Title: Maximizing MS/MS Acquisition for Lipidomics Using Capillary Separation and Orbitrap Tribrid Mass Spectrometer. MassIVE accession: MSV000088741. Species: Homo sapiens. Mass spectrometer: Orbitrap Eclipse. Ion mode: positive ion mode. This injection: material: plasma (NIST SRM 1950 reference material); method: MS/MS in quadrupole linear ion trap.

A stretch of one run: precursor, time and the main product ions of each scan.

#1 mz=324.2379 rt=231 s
58.925 : 100
86.981 : 60
88.010 : 27
98.910 : 33
101.076 : 88
115.044 : 81
122.953 : 31
201.066 : 25
219.073 : 22
238.049 : 22
255.893 : 24
271.073 : 27
289.043 : 26
306.093 : 25

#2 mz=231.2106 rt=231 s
56.991 : 61
69.004 : 97
97.010 : 73
101.036 : 49
109.093 : 54
119.049 : 55
149.052 : 51
157.035 : 100
159.062 : 49
167.047 : 48
171.072 : 57
187.058 : 59
189.203 : 54
212.907 : 100

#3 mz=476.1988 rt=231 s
149.001 : 80
169.020 : 59
223.940 : 62
226.036 : 99
226.904 : 81
228.069 : 65
238.953 : 70
240.040 : 100
241.123 : 90
296.085 : 62
297.035 : 63
297.988 : 86
301.957 : 97
372.051 : 92

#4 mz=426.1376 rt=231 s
100.993 : 24
182.032 : 5
210.087 : 11
212.886 : 5
229.043 : 100
230.815 : 5
271.066 : 52
330.302 : 6
348.853 : 6
349.290 : 15
380.071 : 5
390.160 : 4
408.026 : 6
409.338 : 5

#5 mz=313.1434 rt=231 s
54.908 : 75
57.006 : 37
70.958 : 37
82.073 : 23
91.067 : 86
91.973 : 60
93.009 : 28
96.999 : 28
121.136 : 44
139.110 : 100
149.065 : 58
184.974 : 24
203.075 : 64
225.957 : 88

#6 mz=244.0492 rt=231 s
54.971 : 87
56.994 : 4
73.046 : 24
83.075 : 100
84.954 : 6
112.024 : 10
130.002 : 3
131.924 : 3
157.864 : 6
160.022 : 28
188.012 : 7
216.019 : 14
226.058 : 5
227.065 : 3

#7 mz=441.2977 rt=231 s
99.007 : 100
352.060 : 35

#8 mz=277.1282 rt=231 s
56.964 : 23
93.075 : 9
95.100 : 8
132.964 : 8
137.140 : 9
147.026 : 7
149.027 : 9
156.991 : 25
159.035 : 27
177.110 : 13
183.013 : 20
220.947 : 12
221.267 : 11
235.143 : 100

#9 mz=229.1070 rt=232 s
54.949 : 19
69.042 : 34
73.050 : 4
88.082 : 12
95.026 : 5
97.043 : 6
100.022 : 100
105.001 : 4
107.969 : 21
109.109 : 4
111.091 : 5
114.042 : 18
115.092 : 12
150.937 : 8

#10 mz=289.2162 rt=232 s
54.934 : 13
80.961 : 14
90.965 : 17
99.009 : 100
108.925 : 10
121.070 : 15
123.029 : 21
135.114 : 11
162.962 : 14
191.214 : 17
228.898 : 24
231.118 : 13
243.215 : 11
270.940 : 22

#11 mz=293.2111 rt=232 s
56.936 : 8
59.056 : 16
71.000 : 9
81.114 : 8
95.098 : 6
101.075 : 100
121.060 : 8
123.151 : 13
149.111 : 12
163.209 : 8
180.969 : 7
219.002 : 6
221.103 : 6
275.110 : 12

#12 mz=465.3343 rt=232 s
89.044 : 20
91.120 : 52
134.982 : 38
148.952 : 16
179.214 : 22
185.050 : 21
223.067 : 56
301.943 : 22
360.126 : 37
361.803 : 63
362.978 : 100
392.202 : 19
393.016 : 18
433.001 : 42

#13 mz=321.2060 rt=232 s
81.059 : 25
85.098 : 15
98.959 : 100
110.966 : 16
120.995 : 41
135.085 : 16
149.069 : 23
161.182 : 22
173.008 : 15
177.094 : 14
187.064 : 17
232.947 : 15
285.025 : 17
303.233 : 41

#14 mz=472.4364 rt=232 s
64.973 : 78
87.019 : 33
99.952 : 26
102.120 : 28
127.068 : 28
192.021 : 29
229.736 : 26
231.106 : 100
245.223 : 36
248.788 : 30
346.976 : 32
372.430 : 24
402.987 : 38
419.263 : 31

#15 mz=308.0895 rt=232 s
58.946 : 94
91.097 : 44
101.009 : 100
115.023 : 21
121.055 : 83
121.997 : 18
129.039 : 25
158.976 : 27
166.892 : 16
175.163 : 14
185.028 : 19
213.981 : 20
248.895 : 15
291.047 : 17

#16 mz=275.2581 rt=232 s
56.905 : 52
69.031 : 44
81.051 : 44
93.054 : 53
95.011 : 45
97.003 : 41
123.049 : 40
133.092 : 83
146.968 : 56
159.048 : 39
172.905 : 49
179.062 : 40
203.052 : 38
256.984 : 100

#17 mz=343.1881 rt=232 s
72.890 : 61
74.909 : 9
91.088 : 38
93.071 : 15
101.134 : 15
105.017 : 46
112.100 : 8
115.012 : 10
123.083 : 9
163.021 : 100
175.103 : 8
202.003 : 47
220.129 : 85
240.143 : 10

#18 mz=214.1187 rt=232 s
54.998 : 18
56.984 : 42
69.994 : 13
76.993 : 15
85.050 : 10
86.037 : 11
88.070 : 30
95.042 : 100
99.992 : 15
109.087 : 14
131.948 : 11
140.895 : 37
157.838 : 19
196.135 : 19

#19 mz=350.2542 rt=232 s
56.981 : 44
98.922 : 47
133.154 : 36
147.103 : 24
147.955 : 21
171.044 : 100
197.145 : 21
205.770 : 15
209.062 : 25
222.081 : 19
226.959 : 17
228.099 : 22
243.120 : 19
323.886 : 20

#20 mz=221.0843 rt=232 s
57.024 : 3
73.075 : 19
74.964 : 7
91.029 : 14
93.092 : 9
95.131 : 5
121.085 : 4
122.972 : 3
148.987 : 100
176.959 : 6
208.949 : 10

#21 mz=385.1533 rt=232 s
72.996 : 18
91.001 : 23
148.988 : 24
161.954 : 17
167.056 : 29
223.006 : 28
225.009 : 68
226.046 : 26
227.142 : 100
239.076 : 25
241.013 : 35
246.030 : 21
299.004 : 15
301.029 : 27

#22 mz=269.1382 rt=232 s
56.895 : 16
70.994 : 9
83.117 : 6
88.914 : 4
99.095 : 100
100.031 : 46
103.130 : 5
135.937 : 4
158.060 : 21
195.851 : 4
205.826 : 3
217.187 : 4
233.192 : 3
253.085 : 7

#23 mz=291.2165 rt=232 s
56.980 : 69
69.016 : 23
71.058 : 17
83.046 : 16
94.950 : 16
104.942 : 18
109.116 : 23
121.014 : 100
137.107 : 25
148.956 : 18
179.187 : 20
197.033 : 28
219.030 : 18
273.163 : 20

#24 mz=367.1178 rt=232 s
56.951 : 5
59.012 : 12
84.911 : 13
161.060 : 4
226.003 : 61
244.016 : 100
261.199 : 4
261.810 : 6
307.031 : 4
349.119 : 10

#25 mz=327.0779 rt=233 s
56.911 : 13
58.979 : 11
72.987 : 9
90.979 : 12
99.053 : 81
111.072 : 10
175.065 : 12
186.997 : 14
221.102 : 100
225.043 : 42
233.102 : 11
234.030 : 27
238.863 : 73
239.221 : 85

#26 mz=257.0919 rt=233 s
54.933 : 41
57.030 : 100
66.994 : 23
89.091 : 24
97.097 : 30
99.043 : 36
108.056 : 99
108.963 : 34
121.979 : 28
136.110 : 31
142.146 : 71
197.236 : 26
201.062 : 38
239.101 : 35

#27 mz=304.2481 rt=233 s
69.024 : 100
71.018 : 7
81.053 : 7
88.049 : 8
99.137 : 40
113.082 : 35
142.043 : 7
170.075 : 6
187.054 : 6
199.208 : 10
205.147 : 7
215.183 : 10
269.132 : 7
276.174 : 6

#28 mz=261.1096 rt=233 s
54.927 : 52
69.004 : 37
81.100 : 41
97.122 : 48
112.982 : 56
135.101 : 52
149.183 : 63
159.925 : 64
187.088 : 39
191.079 : 37
201.117 : 37
215.157 : 37
219.109 : 100
243.145 : 93

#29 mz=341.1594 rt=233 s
54.924 : 10
57.062 : 12
72.020 : 8
72.963 : 77
73.915 : 22
85.018 : 8
91.019 : 100
92.011 : 34
99.024 : 76
99.980 : 30
242.157 : 11
314.282 : 9
325.209 : 10
325.976 : 23

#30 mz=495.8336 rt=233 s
64.894 : 36
90.962 : 52
292.695 : 39
355.952 : 37
398.799 : 49
400.650 : 36
401.317 : 47
411.977 : 77
416.863 : 36
429.075 : 48
478.509 : 44
478.939 : 100
479.359 : 75
479.808 : 47
